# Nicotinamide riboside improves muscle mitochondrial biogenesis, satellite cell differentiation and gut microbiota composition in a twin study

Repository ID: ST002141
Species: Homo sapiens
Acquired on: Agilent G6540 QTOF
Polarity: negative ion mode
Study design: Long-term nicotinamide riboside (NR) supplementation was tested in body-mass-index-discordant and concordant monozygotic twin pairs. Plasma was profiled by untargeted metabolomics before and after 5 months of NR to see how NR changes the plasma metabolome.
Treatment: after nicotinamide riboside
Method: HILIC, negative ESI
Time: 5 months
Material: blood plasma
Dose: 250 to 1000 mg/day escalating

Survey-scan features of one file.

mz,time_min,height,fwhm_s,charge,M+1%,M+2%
486.996,11.34,1.4e3,15,-,-,-
562.994,11.34,1.3e3,4,-,-,-
230.988,11.34,1.3e3,27,-,-,-
502.997,11.34,1.3e3,66,-,-,-
366.990,11.35,1.5e3,9,-,-,-
444.992,11.35,1.4e3,18,-,-,-
256.988,11.37,1.6e3,18,-,-,-
582.998,11.37,1.3e3,22,-,-,-
341.001,11.39,1.7e3,10,-,-,-
506.996,11.39,1.5e3,68,-,-,-
532.996,11.40,1.4e3,43,-,-,-
761.002,11.40,1.3e3,30,-,-,-
376.990,11.41,1.8e3,42,-,-,-
568.999,11.41,1.3e3,48,-,-,-
597.001,11.41,1.3e3,37,-,-,-
458.992,11.42,1.7e3,42,-,-,-
344.988,11.42,1.6e3,11,-,-,-
410.993,11.42,1.5e3,68,-,-,-
418.995,11.42,1.3e3,26,-,-,-
552.996,11.44,1.3e3,24,-,-,-
250.994,11.46,1.6e3,13,-,-,-
509.000,11.46,1.3e3,6,-,-,-
300.993,11.47,1.5e3,45,-,-,-
499.000,11.47,1.3e3,26,-,-,-
600.999,11.47,1.3e3,54,-,-,-
554.998,11.48,1.3e3,21,-,-,-
360.994,11.50,1.4e3,53,-,-,-
580.993,11.50,1.4e3,3,-,-,-
594.993,11.50,1.4e3,14,-,-,-
341.000,11.50,1.3e3,9,-,-,-
765.003,11.51,1.4e3,50,-,-,-
306.996,11.51,1.3e3,21,-,-,-
430.996,11.51,1.3e3,34,-,-,-
380.995,11.51,1.3e3,32,-,-,-
370.994,11.52,1.4e3,27,-,-,-
484.994,11.53,1.4e3,17,-,-,-
566.999,11.54,1.3e3,35,-,-,-
602.993,11.55,1.4e3,7,-,-,-
536.999,11.56,1.4e3,26,-,-,-
520.997,11.56,1.4e3,26,-,-,-
226.993,11.56,1.3e3,3,-,-,-
324.994,11.57,1.4e3,32,-,-,-
584.999,11.59,1.5e3,51,-,-,-
547.000,11.59,1.3e3,42,-,-,-
587.005,11.59,1.3e3,7,-,-,-
336.991,11.59,1.3e3,7,-,-,-
480.997,11.60,1.4e3,28,-,-,-
432.993,11.60,1.4e3,7,-,-,-
675.000,11.61,1.4e3,43,-,-,-
632.999,11.61,1.3e3,45,-,-,-
434.997,11.62,1.5e3,32,-,-,-
595.002,11.62,1.5e3,12,-,-,-
308.997,11.63,1.8e3,4,-,-,-
394.988,11.63,1.4e3,18,-,-,-
456.997,11.63,1.4e3,33,-,-,-
460.998,11.63,1.3e3,33,-,-,-
494.996,11.64,1.3e3,12,-,-,-
512.997,11.64,1.3e3,68,-,-,-
372.996,11.65,1.7e3,35,-,-,-
552.997,11.65,1.5e3,17,-,-,-
604.999,11.66,1.4e3,40,-,-,-
462.998,11.66,1.4e3,23,-,-,-
510.998,11.66,1.4e3,41,-,-,-
505.004,11.67,1.5e3,7,-,-,-
346.992,11.67,1.4e3,23,-,-,-
256.986,11.67,1.4e3,12,-,-,-
230.989,11.67,1.3e3,23,-,-,-
300.994,11.67,1.3e3,12,-,-,-
294.986,11.68,1.9e3,42,-,-,-
259.000,11.68,1.4e3,29,-,-,-
488.998,11.68,1.4e3,33,-,-,-
479.001,11.69,1.5e3,4,-,-,-
631.001,11.69,1.3e3,20,-,-,-
496.999,11.69,1.3e3,37,-,-,-
466.996,11.70,1.4e3,24,-,-,-
558.996,11.71,1.3e3,25,-,-,-
636.999,11.73,1.3e3,28,-,-,-
597.000,11.74,1.5e3,35,-,-,-
679.003,11.74,1.3e3,51,-,-,-
715.003,11.75,1.4e3,68,-,-,-
561.000,11.75,1.3e3,9,-,-,-
647.002,11.75,1.3e3,35,-,-,-
308.998,11.77,1.9e3,15,-,-,-
603.000,11.77,1.3e3,23,-,-,-
296.999,11.79,1.4e3,10,-,-,-
364.992,11.79,1.3e3,6,-,-,-
432.993,11.80,1.4e3,5,-,-,-
434.997,11.81,1.5e3,11,-,-,-
582.999,11.81,1.4e3,20,-,-,-
578.999,11.81,1.3e3,26,-,-,-
544.996,11.82,1.6e3,12,-,-,-
470.997,11.84,1.5e3,28,-,-,-
396.994,11.85,1.7e3,65,-,-,-
587.005,11.85,1.3e3,7,-,-,-
307.000,11.87,1.4e3,4,-,-,-
348.996,11.87,1.3e3,39,-,-,-
500.995,11.88,1.7e3,76,-,-,-
403.002,11.89,1.5e3,7,-,-,-
322.995,11.89,1.4e3,30,-,-,-
428.997,11.89,1.3e3,24,-,-,-
394.989,11.90,1.5e3,16,-,-,-
452.996,11.90,1.4e3,29,-,-,-
538.996,11.90,1.4e3,56,-,-,-
454.998,11.91,1.6e3,57,-,-,-
338.994,11.91,1.4e3,13,-,-,-
617.000,11.93,1.4e3,36,-,-,-
623.000,11.93,1.3e3,3,-,-,-
370.997,11.93,1.3e3,39,-,-,-
400.993,11.95,1.4e3,31,-,-,-
436.997,11.95,1.3e3,18,-,-,-
356.995,11.97,1.9e3,59,-,-,-
418.995,11.97,1.3e3,18,-,-,-
580.998,11.99,1.4e3,35,-,-,-
654.998,11.99,1.3e3,51,-,-,-
405.000,12.01,1.3e3,13,-,-,-
336.994,12.02,1.5e3,17,-,-,-
588.996,12.02,1.4e3,45,-,-,-
494.995,12.03,1.4e3,27,-,-,-
372.994,12.03,1.4e3,10,-,-,-
264.993,12.04,2.7e3,81,-,-,-
226.994,12.04,2.0e3,21,-,-,-
332.996,12.04,1.4e3,21,-,-,-
572.998,12.04,1.3e3,21,-,-,-
414.996,12.05,1.3e3,47,-,-,-
504.999,12.06,1.5e3,27,-,-,-
230.988,12.06,1.4e3,19,-,-,-
478.994,12.06,1.3e3,42,-,-,-
318.988,12.07,1.6e3,43,-,-,-
490.994,12.07,1.5e3,40,-,-,-
316.992,12.09,1.3e3,10,-,-,-
376.994,12.11,1.5e3,6,-,-,-
474.996,12.13,1.4e3,39,-,-,-
392.991,12.13,1.3e3,23,-,-,-
484.992,12.14,1.4e3,7,-,-,-
458.996,12.15,1.3e3,7,-,-,-
508.990,12.15,1.3e3,4,-,-,-
418.999,12.16,1.5e3,4,-,-,-
406.995,12.18,1.4e3,45,-,-,-
631.004,12.18,1.3e3,14,-,-,-
464.999,12.19,1.3e3,17,-,-,-
466.997,12.20,1.3e3,20,-,-,-
370.995,12.23,1.4e3,10,-,-,-
524.993,12.24,1.3e3,26,-,-,-
500.995,12.25,1.5e3,13,-,-,-
619.000,12.25,1.5e3,86,-,-,-
484.998,12.25,1.4e3,49,-,-,-
432.998,12.26,1.5e3,31,-,-,-
434.996,12.27,1.4e3,24,-,-,-
430.996,12.29,1.4e3,32,-,-,-
316.988,12.29,1.3e3,7,-,-,-
346.992,12.29,1.3e3,11,-,-,-
296.996,12.30,1.5e3,33,-,-,-
498.998,12.30,1.5e3,10,-,-,-
719.005,12.31,1.3e3,31,-,-,-
471.000,12.31,1.3e3,7,-,-,-
519.003,12.33,1.3e3,4,-,-,-
394.989,12.33,1.3e3,12,-,-,-
408.990,12.39,1.5e3,4,-,-,-
258.999,12.39,1.4e3,8,-,-,-
